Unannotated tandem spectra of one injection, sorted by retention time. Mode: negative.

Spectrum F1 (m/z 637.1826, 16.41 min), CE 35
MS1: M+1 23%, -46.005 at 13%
(503.1313,100)
(295.0443,49)
(537.3970,32)
(444.9142,19)
(619.5324,14)
(498.8446,13)
(443.0896,11)
(461.2663,9)
(416.7598,8)
(470.8472,8)
(532.8854,7)

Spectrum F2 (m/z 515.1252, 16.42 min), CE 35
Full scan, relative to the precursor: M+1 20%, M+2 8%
(175.0524,100)
(383.0931,58)
(475.2036,22)
(172.9644,21)
(324.9607,10)
(439.1790,9)
(473.2559,9)
(305.0336,9)
(322.8687,9)
(356.9152,7)
(380.8989,7)
(342.9412,7)
(417.0605,7)
(319.0696,5)

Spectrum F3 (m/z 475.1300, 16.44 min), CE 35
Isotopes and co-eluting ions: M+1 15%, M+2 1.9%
(456.9162,100)
(413.0894,24)
(371.0966,16)
(183.9842,12)
(394.9906,10)
(341.1185,9)
(385.1690,9)
(415.0959,8)
(283.0977,6)
(329.1352,4)
(133.0032,4)

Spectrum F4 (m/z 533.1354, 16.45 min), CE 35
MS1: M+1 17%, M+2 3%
(190.9942,100)

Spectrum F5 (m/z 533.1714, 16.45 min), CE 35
(191.0572,100)

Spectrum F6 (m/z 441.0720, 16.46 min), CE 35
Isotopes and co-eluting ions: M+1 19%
(305.0029,100)
(395.1479,89)
(337.0667,65)
(341.2023,64)
(422.8809,45)
(306.7392,39)
(173.0626,37)
(342.9866,36)
(307.3502,28)
(205.0052,23)
(190.9142,20)
(308.8313,17)
(393.7515,16)
(195.1104,10)

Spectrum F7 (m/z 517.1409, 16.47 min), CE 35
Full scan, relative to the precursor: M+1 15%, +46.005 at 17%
(175.0070,100)
(284.3253,48)
(382.9333,43)
(455.0765,28)
(382.2177,23)
(457.2229,20)
(480.8522,17)
(354.9167,16)
(344.9172,10)
(475.3277,10)
(304.8327,9)
(430.1018,9)
(264.9596,9)
(401.2611,9)

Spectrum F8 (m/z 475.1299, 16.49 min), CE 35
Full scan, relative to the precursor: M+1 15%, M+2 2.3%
(456.9122,100)
(385.2981,58)
(412.9196,44)
(428.4453,36)
(341.2449,35)
(132.9689,29)
(265.0949,16)
(329.1883,12)
(430.9027,11)
(441.4026,11)
(305.0544,10)
(370.9813,8)
(309.1417,7)
(266.9256,7)

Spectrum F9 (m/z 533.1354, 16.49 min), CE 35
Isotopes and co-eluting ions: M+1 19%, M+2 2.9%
(191.0562,100)

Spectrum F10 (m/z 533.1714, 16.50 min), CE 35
(191.1303,100)
(486.4962,4)

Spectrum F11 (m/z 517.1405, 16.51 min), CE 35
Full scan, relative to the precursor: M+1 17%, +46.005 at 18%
(175.0842,100)
(383.1000,88)
(343.0916,32)
(337.0899,27)
(426.9086,18)
(341.2094,17)
(454.8419,13)
(456.2302,9)
(316.1362,8)
(345.2947,8)
(305.2628,7)
(442.9850,7)
(457.7707,7)
(267.1283,6)

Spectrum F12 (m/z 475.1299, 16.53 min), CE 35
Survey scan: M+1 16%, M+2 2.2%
(456.8508,100)
(412.8969,47)
(370.8647,20)
(133.1255,15)
(428.7825,10)
(341.1467,10)
(385.1284,8)
(327.0380,7)
(358.8857,7)
(279.9207,5)
(208.9549,4)
(295.0666,4)

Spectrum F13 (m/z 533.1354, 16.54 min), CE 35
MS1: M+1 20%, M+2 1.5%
(191.0219,100)

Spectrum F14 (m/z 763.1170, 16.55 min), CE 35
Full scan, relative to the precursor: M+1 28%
(421.0552,100)
(591.2180,26)
(664.6537,16)
(317.0536,5)
(663.5541,5)

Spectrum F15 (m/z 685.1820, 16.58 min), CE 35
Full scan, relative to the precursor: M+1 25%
(667.1345,100)
(521.2048,25)
(581.0939,17)
(625.0768,16)
(343.0281,16)
(539.1614,11)
(363.0174,6)
(303.0861,5)

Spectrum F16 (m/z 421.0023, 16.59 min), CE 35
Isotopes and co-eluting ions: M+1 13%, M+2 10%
(190.9778,100)
(317.0833,18)
(403.1291,6)

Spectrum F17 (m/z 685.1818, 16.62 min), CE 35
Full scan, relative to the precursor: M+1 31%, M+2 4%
(667.1428,100)
(521.1824,29)
(342.9254,21)
(581.2283,20)
(625.2086,13)
(345.1017,8)
(321.0565,8)
(303.1550,8)
(539.1459,7)
(363.1022,4)

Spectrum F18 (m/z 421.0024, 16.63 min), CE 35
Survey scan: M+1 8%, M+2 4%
(191.0871,100)
(317.1091,17)
(402.9533,15)
(286.7305,6)

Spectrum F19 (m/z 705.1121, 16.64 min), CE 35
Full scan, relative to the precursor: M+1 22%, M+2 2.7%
(362.8458,100)
(512.8505,62)
(258.9240,59)
(470.7086,18)
(529.0254,16)
(570.9034,14)
(685.1234,13)
(359.1974,10)
(668.4554,6)
(644.9233,6)
(605.2673,5)
(553.0494,5)
(615.4218,4)

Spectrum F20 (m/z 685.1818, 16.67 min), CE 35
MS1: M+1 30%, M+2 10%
(667.0456,100)
(581.2652,31)
(521.1055,20)
(539.1130,15)
(625.0502,14)
(343.0742,12)
(345.0964,7)
(321.1901,7)
(302.9792,6)
(363.2234,6)

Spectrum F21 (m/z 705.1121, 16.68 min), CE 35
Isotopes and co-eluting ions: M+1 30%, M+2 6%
(363.0220,100)
(344.9286,20)
(259.0671,16)
(605.2023,8)
(686.0670,8)
(360.1873,8)
(495.3026,6)
(482.9936,5)
(485.0022,4)
(513.1511,4)

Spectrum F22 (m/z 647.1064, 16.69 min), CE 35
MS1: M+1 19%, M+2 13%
(605.2470,100)
(587.1918,84)
(615.2253,48)
(304.8988,40)
(586.1973,22)
(415.1130,19)
(397.0310,13)
(245.0037,12)
(614.2481,9)
(511.1413,9)
(512.5764,8)
(529.2106,8)
(265.1756,8)
(514.0950,7)

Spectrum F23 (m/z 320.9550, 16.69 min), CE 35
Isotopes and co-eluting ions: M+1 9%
(261.0462,100)
(303.0409,8)

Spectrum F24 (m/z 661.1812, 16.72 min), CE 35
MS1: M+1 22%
(629.1562,100)
(471.1304,69)
(585.2399,63)
(643.1999,39)
(601.2684,18)
(513.2069,18)
(619.2047,17)
(567.0568,10)
(453.3203,8)
(402.9288,5)
(526.8007,5)
(318.9389,4)

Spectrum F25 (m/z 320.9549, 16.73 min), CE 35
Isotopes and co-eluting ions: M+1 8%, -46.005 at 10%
(260.9447,100)
(303.0192,9)
(204.9930,5)

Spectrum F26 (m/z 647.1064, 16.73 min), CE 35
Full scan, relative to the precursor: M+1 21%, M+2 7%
(605.2130,100)
(587.3629,84)
(586.3538,55)
(615.3246,34)
(305.0641,30)
(397.1993,24)
(265.1401,22)
(415.2405,22)
(283.0996,20)
(245.0632,8)
(378.8826,8)
(555.3347,5)
(381.3914,5)
(629.0628,5)

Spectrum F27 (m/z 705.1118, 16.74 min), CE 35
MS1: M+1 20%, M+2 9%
(363.0740,100)
(570.8202,37)
(512.9454,36)
(345.0029,26)
(258.9361,25)
(686.2707,8)
(605.1817,6)
(514.9074,5)
(223.1230,5)
(685.4857,5)

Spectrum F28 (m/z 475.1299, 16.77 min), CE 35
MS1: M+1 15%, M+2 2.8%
(457.9728,100)
(389.2357,91)
(190.8983,46)
(378.0390,42)
(300.2041,30)
(134.1775,30)
(328.8858,28)
(293.3247,28)
(253.9523,20)
(386.1846,13)
(360.1203,13)
(431.9380,12)
(371.9855,12)
(381.1229,12)

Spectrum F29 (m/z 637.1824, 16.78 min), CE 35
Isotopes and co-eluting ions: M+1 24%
(502.9276,100)
(295.1965,48)
(593.0967,19)
(470.9921,17)
(425.1302,13)
(457.0109,11)
(284.9964,8)
(593.8621,6)
(459.1546,6)

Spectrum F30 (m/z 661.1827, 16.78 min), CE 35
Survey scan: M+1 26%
(629.1819,100)
(471.2269,70)
(585.2745,42)
(643.2322,32)
(567.2808,16)
(601.2148,16)
(619.2820,15)
(513.0790,14)
(495.0556,6)
(435.1974,4)

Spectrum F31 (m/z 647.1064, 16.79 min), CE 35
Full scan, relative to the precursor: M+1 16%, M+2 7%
(587.2893,100)
(605.1618,79)
(615.2107,74)
(305.0757,55)
(415.2487,35)
(265.2036,24)
(245.0312,15)
(457.1044,14)
(515.3023,13)
(597.2734,13)
(568.3605,13)
(513.1810,12)
(529.3040,12)
(586.0935,12)

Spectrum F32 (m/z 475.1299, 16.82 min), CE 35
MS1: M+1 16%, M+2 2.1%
(388.9202,100)
(378.0622,96)
(414.0243,39)
(343.2186,34)
(190.8705,27)
(457.9085,21)
(432.0581,19)
(326.2790,15)
(392.1487,11)
(255.1403,8)

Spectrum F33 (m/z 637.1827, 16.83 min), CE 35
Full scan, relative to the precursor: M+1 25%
(295.3461,100)
(503.0745,55)
(445.2607,50)
(508.3701,29)
(499.0525,26)
(499.6729,18)
(460.9323,17)
(363.0266,14)
(311.1818,14)
(449.1953,9)

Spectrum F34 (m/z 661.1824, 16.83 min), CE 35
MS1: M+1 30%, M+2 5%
(629.1982,100)
(471.2960,70)
(585.2528,50)
(643.3579,24)
(513.2448,18)
(619.2202,8)
(601.2282,6)
(567.1838,6)
(611.2038,6)
(393.1130,5)

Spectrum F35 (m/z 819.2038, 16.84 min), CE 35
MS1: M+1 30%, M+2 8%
(647.4625,100)
(646.7553,37)
(477.1267,27)
(643.1151,16)
(721.1124,16)
(685.2825,13)
(693.2040,9)

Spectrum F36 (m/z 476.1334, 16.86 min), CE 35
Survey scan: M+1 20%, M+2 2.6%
(389.1953,100)
(458.2307,98)
(341.9974,82)
(431.9744,77)
(340.1818,25)
(378.2651,20)
(384.7403,19)
(297.8515,19)
(287.0670,18)
(134.0923,15)
(371.2082,15)
(329.2440,14)
(328.0940,12)
(305.1118,12)

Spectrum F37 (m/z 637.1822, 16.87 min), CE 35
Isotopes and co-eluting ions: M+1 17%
(295.1684,100)
(503.0978,30)
(492.7745,20)
(444.9466,16)
(359.1821,15)
(499.2821,14)
(286.8798,7)

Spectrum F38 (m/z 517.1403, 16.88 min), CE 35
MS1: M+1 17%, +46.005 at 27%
(383.0287,100)
(175.0340,72)
(481.0598,21)
(498.8096,16)
(400.8933,9)
(352.6622,9)
(474.4091,8)
(340.9216,7)
(336.9913,7)
(473.0027,6)
(456.9727,5)
(295.0916,4)

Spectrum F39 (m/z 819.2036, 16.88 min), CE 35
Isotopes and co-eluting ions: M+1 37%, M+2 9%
(647.1791,100)
(477.0947,18)
(644.8573,16)
(684.9515,15)
(801.7817,9)
(475.4094,8)
(615.0017,7)
(458.7867,6)
(334.0410,6)
(341.1925,4)

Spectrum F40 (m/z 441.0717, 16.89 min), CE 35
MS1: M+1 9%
(306.9771,100)
(379.0818,68)
(305.0623,63)
(342.9299,58)
(397.2045,55)
(341.2932,54)
(174.9828,50)
(336.9697,48)
(395.0287,44)
(380.7995,42)
(325.0705,28)
(191.1022,27)
(423.2047,19)
(355.3426,18)

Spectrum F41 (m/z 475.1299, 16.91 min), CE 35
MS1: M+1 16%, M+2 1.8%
(457.0093,100)
(340.8860,51)
(385.0271,33)
(413.1947,30)
(329.0404,30)
(414.9382,20)
(455.0154,19)
(438.7508,19)
(190.8498,14)
(209.0343,10)
(133.0490,9)
(342.3698,6)
(313.1513,5)
(204.9476,5)

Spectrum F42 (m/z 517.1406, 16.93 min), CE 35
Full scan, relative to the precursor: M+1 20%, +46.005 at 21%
(383.0304,100)
(175.0005,91)
(293.0254,57)
(381.1975,20)
(345.1747,15)
(323.1215,12)
(382.1261,12)
(325.0287,11)
(294.7132,8)
(307.1304,8)
(395.0515,8)
(312.9304,6)
(237.2359,6)

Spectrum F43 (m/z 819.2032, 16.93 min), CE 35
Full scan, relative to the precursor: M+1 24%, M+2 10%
(647.2529,100)
(459.0112,8)
(477.4252,6)

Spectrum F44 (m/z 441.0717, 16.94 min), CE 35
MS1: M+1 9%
(305.0257,100)
(341.1483,54)
(307.1422,53)
(336.7951,52)
(423.1458,40)
(395.2179,24)
(269.1087,12)
(265.1444,11)
(378.8335,9)
(159.0226,8)
(234.1075,6)
(369.2191,6)
(396.8465,6)
(246.1707,6)

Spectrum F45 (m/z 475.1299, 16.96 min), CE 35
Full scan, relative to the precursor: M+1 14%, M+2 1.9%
(132.9745,100)
(457.1513,83)
(415.1152,35)
(143.0012,18)
(310.8626,18)
(385.3662,14)
(312.9735,10)
(410.9237,9)
(412.9555,9)
(428.2987,8)
(438.8929,7)

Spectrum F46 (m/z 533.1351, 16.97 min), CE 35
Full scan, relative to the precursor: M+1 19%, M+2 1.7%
(191.1519,100)
(398.9542,7)

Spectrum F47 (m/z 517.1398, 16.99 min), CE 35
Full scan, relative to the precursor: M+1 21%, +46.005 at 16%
(175.0249,100)
(383.0513,97)
(337.2094,22)
(418.8881,19)
(475.1948,15)
(322.8602,13)
(474.0568,10)
(387.1089,10)
(344.9620,8)
(354.8479,7)
(176.0656,6)

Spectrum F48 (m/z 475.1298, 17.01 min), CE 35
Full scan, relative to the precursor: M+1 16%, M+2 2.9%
(456.9156,100)
(133.0589,23)
(413.1747,21)
(370.7874,19)
(269.0877,17)
(286.0056,15)
(429.1543,13)
(209.1859,13)
(384.2300,12)
(341.0910,12)
(377.0688,12)
(299.1905,11)
(289.1886,10)
(385.2834,8)

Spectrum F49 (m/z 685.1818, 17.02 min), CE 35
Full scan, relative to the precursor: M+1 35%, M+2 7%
(667.1334,100)
(342.9705,21)
(521.2242,20)
(625.2352,19)
(581.2264,16)
(539.1860,13)
(363.1053,8)
(344.9437,8)
(321.0782,7)
(303.0913,7)

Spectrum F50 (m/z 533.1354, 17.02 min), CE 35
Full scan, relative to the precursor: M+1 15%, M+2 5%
(191.1366,100)
(489.1729,5)

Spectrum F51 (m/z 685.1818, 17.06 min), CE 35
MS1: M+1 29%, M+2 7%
(667.1937,100)
(521.0898,36)
(581.2787,24)
(625.0908,21)
(343.1133,20)
(321.0424,14)
(539.1494,11)
(666.5843,8)
(345.0922,6)
(363.0692,6)
(303.1049,5)

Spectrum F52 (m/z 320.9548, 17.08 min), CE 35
(260.9354,100)
(303.0167,10)

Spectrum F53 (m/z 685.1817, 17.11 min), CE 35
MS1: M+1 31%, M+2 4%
(667.1711,100)
(581.1787,22)
(521.2508,18)
(625.1989,15)
(342.9815,11)
(321.1440,8)
(539.2540,6)
(344.9874,5)
(303.0838,5)

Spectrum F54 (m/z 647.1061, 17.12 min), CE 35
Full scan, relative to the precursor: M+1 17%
(605.2579,100)
(587.2329,63)
(305.0181,49)
(615.2393,46)
(397.1502,16)
(569.3703,15)
(265.1422,15)
(573.3117,12)
(529.3818,12)
(629.2899,9)
(514.2753,8)
(586.3405,7)
(555.2150,7)
(513.1653,7)

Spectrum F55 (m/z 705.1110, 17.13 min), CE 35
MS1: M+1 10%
(363.0788,100)
(524.9508,19)
(513.1044,14)
(259.1593,12)
(351.1151,12)
(607.2252,12)
(605.1326,10)
(571.0070,8)
(626.0943,7)
(685.2986,6)

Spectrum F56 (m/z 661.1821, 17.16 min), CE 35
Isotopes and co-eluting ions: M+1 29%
(629.2477,100)
(471.2241,79)
(585.2438,41)
(643.2348,32)
(513.1072,19)
(601.2620,15)
(567.2979,10)
(619.2129,8)
(495.2881,7)
(453.1668,6)

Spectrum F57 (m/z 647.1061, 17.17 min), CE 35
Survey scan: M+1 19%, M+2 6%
(605.3060,100)
(587.1849,60)
(615.0579,57)
(305.0569,44)
(586.0246,21)
(415.1169,19)
(514.2578,19)
(513.0164,17)
(203.0324,17)
(629.4060,15)
(264.9755,15)
(397.1105,12)
(471.1218,12)
(515.3013,11)

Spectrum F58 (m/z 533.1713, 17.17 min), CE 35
(191.1018,100)

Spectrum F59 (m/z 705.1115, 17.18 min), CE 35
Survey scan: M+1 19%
(363.0416,100)
(605.1468,36)
(687.4094,24)
(456.9915,12)
(511.7697,10)
(512.9540,9)
(607.3482,8)
(684.8802,7)

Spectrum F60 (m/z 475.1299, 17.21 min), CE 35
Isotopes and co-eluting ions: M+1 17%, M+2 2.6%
(389.0739,100)
(347.1545,95)
(341.8624,88)
(190.9680,56)
(385.9682,51)
(369.8595,49)
(353.3316,38)
(432.1342,32)
(414.9171,27)
(329.1163,24)
(313.9924,20)
(457.8868,17)

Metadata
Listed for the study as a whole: Petroselinum crispum, blank sample
Instrument: LTQ-FT (Thermo Fisher Scientific)
Run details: cultivar: Paramount; tissue: shoot; organism: Petroselinum crispum; treatment: greenhouse grown, 34S labeled
Project: LC-MS analysis of parsley
